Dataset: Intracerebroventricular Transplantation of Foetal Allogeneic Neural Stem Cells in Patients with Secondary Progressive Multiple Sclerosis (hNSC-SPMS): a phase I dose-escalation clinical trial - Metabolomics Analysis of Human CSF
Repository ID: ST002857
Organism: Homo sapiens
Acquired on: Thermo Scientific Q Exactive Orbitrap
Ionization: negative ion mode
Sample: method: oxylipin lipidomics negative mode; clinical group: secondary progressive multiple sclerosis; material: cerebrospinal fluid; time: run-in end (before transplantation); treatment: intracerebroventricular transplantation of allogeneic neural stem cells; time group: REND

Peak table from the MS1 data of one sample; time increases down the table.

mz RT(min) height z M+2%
316.0750 4.49 4.0e4 - -
523.0617 4.50 1.4e5 1 -
421.2275 4.50 1.1e5 - -
162.0188 4.50 3.0e4 - -
169.0861 4.50 2.3e4 - -
451.0230 4.50 7.2e4 1 -
240.0638 4.50 6.6e4 - -
416.3375 4.50 4.3e4 - -
134.0348 4.50 2.9e4 - -
187.1333 4.50 2.8e4 - -
389.2540 4.50 2.3e4 - -
257.2122 4.50 2.2e4 - -
207.0873 4.50 2.2e4 - -
409.2728 4.51 1.0e5 - -
313.2384 4.51 5.5e4 - -
729.4801 4.51 4.0e4 - -
269.1509 4.51 3.6e4 - -
132.0555 4.51 2.9e4 - -
181.0975 4.51 2.5e4 - -
285.2072 4.51 2.3e4 - -
183.1132 4.51 2.3e4 - -
447.0643 4.51 2.8e5 1 18
409.0218 4.51 1.2e5 1 51
493.0707 4.51 4.6e4 - -
409.2548 4.51 3.4e4 - -
333.1375 4.51 2.1e4 - -
538.3153 4.51 2.0e4 - -
423.0444 4.52 5.1e4 - -
463.0776 4.52 3.8e4 - -
479.0184 4.52 3.0e4 - -
157.0496 4.52 2.3e4 - -
414.3225 4.52 5.4e4 - -
313.0432 4.52 3.4e4 - -
215.0922 4.52 2.1e4 - -
127.0389 4.52 2.1e4 - -
159.1017 4.53 2.6e4 - -
583.1388 4.54 3.8e4 - -
345.1322 4.54 5.0e4 - -
327.0942 4.54 2.5e4 - -
341.2698 4.55 5.7e4 1 -
283.9943 4.55 4.3e4 - -
789.4227 4.55 2.5e4 1 -
289.9370 4.56 4.0e4 - -
141.0658 4.56 3.3e4 - -
303.9889 4.56 3.2e4 - -
164.9265 4.56 2.9e4 - -
512.2371 4.56 2.6e4 - -
571.1117 4.56 2.4e4 - -
229.1806 4.56 2.1e4 - -
291.2003 4.56 2.1e4 - -
487.0185 4.56 2.1e4 - -
485.0204 4.56 3.8e4 - -
564.3308 4.56 2.8e4 - -
407.2572 4.58 1.9e5 1 30
411.1579 4.58 4.1e4 - -
405.0352 4.58 2.6e4 - -
179.0557 4.58 2.5e4 - -
409.2729 4.58 1.1e5 1 28
373.1632 4.59 2.5e4 - -
305.1760 4.60 2.1e5 1 -
103.0387 4.60 9.3e4 - -
307.0473 4.60 4.9e4 - -
291.0162 4.60 3.2e4 - -
503.2866 4.60 3.2e4 - -
233.0281 4.60 3.1e4 - -
295.2281 4.60 2.6e4 - -
164.8947 4.60 2.3e4 - -
165.0658 4.60 2.2e4 - -
160.8918 4.61 4.1e4 - -
203.0596 4.61 3.7e4 - -
153.1023 4.61 2.8e4 - -
222.6786 4.61 2.3e4 - -
541.0367 4.61 2.1e4 - -
407.1454 4.62 7.6e4 1 45
425.0713 4.62 6.7e4 1 -
316.0570 4.62 6.5e4 - -
317.0543 4.62 4.8e4 - -
301.0408 4.62 3.4e4 - -
583.4335 4.62 3.3e4 1 -
199.1697 4.62 2.5e4 - -
564.3576 4.62 2.0e4 - -
243.1965 4.62 1.1e5 - -
300.0431 4.62 9.9e4 - -
588.3311 4.62 7.5e4 1 -
249.9781 4.62 3.7e4 - -
297.5824 4.62 2.7e4 - -
365.0347 4.62 2.4e4 - -
433.0121 4.63 8.8e4 - -
323.1901 4.63 6.5e4 - -
479.0176 4.63 5.6e4 1 -
165.2613 4.63 4.3e4 - -
223.3759 4.63 3.4e4 - -
149.1985 4.63 2.3e4 - -
435.0092 4.63 2.1e4 - -
645.0661 4.63 2.7e5 1 39
667.0484 4.63 1.5e5 1 31
335.1900 4.63 1.4e5 1 18
418.9585 4.63 1.3e5 1 19
689.0929 4.63 8.1e4 1 38
576.9970 4.63 5.8e4 1 -
662.0560 4.63 3.5e4 1 45
713.0525 4.63 3.4e4 1 38
159.0085 4.63 2.6e4 - -
164.8203 4.63 2.5e4 - -
569.0676 4.63 2.3e4 - -
227.2013 4.63 2.1e4 - -
759.0437 4.64 7.0e4 1 51
581.0499 4.64 4.4e4 1 20
683.0929 4.64 3.3e4 1 -
205.1592 4.65 6.1e4 - -
182.0815 4.65 2.1e4 - -
564.3310 4.66 1.1e5 1 -
499.0722 4.66 4.4e4 1 -
204.9399 4.66 2.3e4 - -
379.1892 4.67 5.0e4 - -
403.0923 4.67 4.4e4 - -
242.0377 4.67 3.4e4 - -
600.1094 4.67 2.2e4 - -
242.9433 4.67 2.2e4 - -
241.0389 4.67 2.4e5 - -
573.0910 4.67 2.0e5 1 69
537.1144 4.67 6.8e4 1 31
523.0623 4.67 6.3e4 - -
627.1466 4.67 5.3e4 1 37
317.0371 4.67 4.6e4 - -
399.2752 4.67 4.0e4 - -
449.0979 4.67 3.1e4 - -
730.1794 4.67 2.9e4 - -
243.0357 4.67 2.7e4 - -
298.2469 4.67 2.5e4 - -
447.0819 4.67 2.4e4 - -
284.9920 4.67 2.1e4 - -
507.0496 4.68 2.3e4 - -
393.1720 4.69 1.8e5 1 -
527.0208 4.69 5.4e4 1 -
255.1966 4.69 4.6e4 - -
495.0492 4.69 2.7e5 1 22
485.0203 4.69 5.7e4 1 65
461.1589 4.69 2.8e4 - -
299.2593 4.70 1.8e5 1 -
449.0436 4.70 8.5e4 1 23
259.1190 4.71 3.9e4 - -
361.1669 4.71 3.4e4 - -
367.2453 4.71 3.3e4 - -
367.2162 4.71 3.3e4 - -
653.3021 4.71 2.7e4 1 -
201.1127 4.71 2.5e4 - -
161.8931 4.71 2.4e4 - -
560.3806 4.71 2.2e4 - -
115.9194 4.72 2.2e5 - -
389.0413 4.72 4.6e4 1 -
383.1431 4.72 3.5e4 - -
493.0698 4.72 1.8e5 1 23
483.0409 4.72 4.1e4 1 64
327.2543 4.72 2.7e4 - -
398.3277 4.73 4.2e4 - -
158.8922 4.73 2.3e4 - -
499.0723 4.74 4.9e4 1 55
509.1005 4.74 3.4e4 1 -
451.0230 4.76 2.7e4 - -
559.0388 4.76 2.5e4 1 71
569.0676 4.76 2.1e4 - -
271.2281 4.77 1.2e5 1 -
331.2125 4.77 2.8e4 - -
522.0829 4.77 2.1e4 - -
659.1181 4.78 1.5e5 1 37
525.0413 4.78 9.2e4 1 28
649.0891 4.78 5.9e4 1 67
434.9910 4.78 2.9e4 - -
595.1010 4.78 2.6e4 - -
571.0468 4.78 2.1e4 - -
613.1138 4.78 2.0e4 - -
240.0637 4.78 5.5e4 - -
163.0868 4.78 2.3e4 - -
443.0629 4.79 6.4e4 - -
493.1242 4.80 1.9e5 1 20
685.1158 4.80 1.1e5 1 -
387.0974 4.80 1.0e5 - -
339.2906 4.80 8.5e4 - -
671.4170 4.80 7.9e4 - -
403.9374 4.80 6.9e4 - -
471.0806 4.80 3.9e4 - -
417.0713 4.80 3.4e4 - -
315.0387 4.80 3.3e4 - -
583.0295 4.80 2.8e4 - -
331.0527 4.80 3.2e5 - -
313.0423 4.80 2.7e5 - -
407.0863 4.80 1.8e5 - -
387.0611 4.80 8.3e4 - -
635.4255 4.80 7.0e4 - -
527.0204 4.81 1.5e5 1 -
433.0118 4.81 1.2e5 - -
140.0706 4.81 1.2e5 - -
356.1867 4.81 9.5e4 - -
615.0736 4.81 6.2e4 - -
613.0758 4.81 2.4e5 - -
297.2437 4.81 1.3e5 - -
150.9877 4.82 3.3e5 - -
206.9961 4.82 3.2e5 - -
223.6780 4.82 2.2e5 - -
